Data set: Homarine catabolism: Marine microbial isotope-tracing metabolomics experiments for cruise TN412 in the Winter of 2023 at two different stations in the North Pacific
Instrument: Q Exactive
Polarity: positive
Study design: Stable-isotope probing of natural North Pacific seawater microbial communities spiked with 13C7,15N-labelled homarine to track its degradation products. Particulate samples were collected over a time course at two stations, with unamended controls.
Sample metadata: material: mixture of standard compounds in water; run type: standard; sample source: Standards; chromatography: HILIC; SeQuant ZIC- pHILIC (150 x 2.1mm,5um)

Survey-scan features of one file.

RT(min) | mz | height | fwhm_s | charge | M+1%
11.85 | 112.175 | 2.9e4 | 23 | - | -
11.85 | 112.051 | 2.4e4 | 9 | - | -
11.87 | 110.027 | 1.4e5 | 11 | - | -
11.87 | 276.039 | 5.8e4 | 14 | - | -
11.87 | 274.274 | 5.0e4 | 51 | - | -
11.87 | 459.070 | 4.8e4 | 9 | - | -
11.87 | 180.044 | 3.2e4 | 41 | - | -
11.87 | 382.070 | 3.0e4 | 9 | - | -
11.87 | 430.136 | 2.6e4 | 15 | - | -
11.88 | 164.029 | 1.4e5 | 15 | - | -
11.88 | 193.095 | 1.2e5 | 27 | - | -
11.88 | 294.952 | 9.1e4 | 18 | - | -
11.88 | 453.053 | 2.8e4 | 12 | - | -
11.88 | 142.004 | 2.8e4 | 18 | - | -
11.88 | 115.964 | 2.7e4 | 30 | - | -
11.88 | 214.984 | 2.7e4 | 9 | - | -
11.88 | 179.055 | 2.4e4 | 12 | - | -
11.88 | 346.982 | 2.3e4 | 22 | - | -
11.90 | 298.021 | 5.0e4 | 18 | - | -
11.90 | 260.062 | 4.1e4 | 9 | - | -
11.90 | 216.096 | 4.0e4 | 14 | - | -
11.90 | 281.009 | 2.7e4 | 15 | - | -
11.90 | 316.188 | 2.7e4 | 13 | - | -
11.90 | 204.009 | 2.5e4 | 15 | - | -
11.90 | 140.986 | 2.5e4 | 20 | - | -
11.91 | 212.074 | 7.6e4 | 26 | - | -
11.91 | 142.048 | 6.6e4 | 11 | - | -
11.91 | 437.089 | 5.5e4 | 7 | - | -
11.91 | 452.117 | 5.3e4 | 11 | - | -
11.91 | 257.003 | 5.1e4 | 11 | - | -
11.91 | 198.043 | 3.9e4 | 13 | - | -
11.91 | 212.033 | 3.3e4 | 18 | - | -
11.91 | 311.945 | 2.7e4 | 27 | - | -
11.91 | 376.053 | 2.6e4 | 6 | - | -
11.91 | 101.060 | 2.5e4 | 26 | - | -
11.91 | 268.250 | 2.3e4 | 21 | - | -
11.93 | 282.043 | 5.9e4 | 14 | - | -
11.93 | 182.027 | 3.6e4 | 16 | - | -
11.93 | 374.903 | 3.1e4 | 26 | - | -
11.93 | 142.061 | 2.8e4 | 37 | - | -
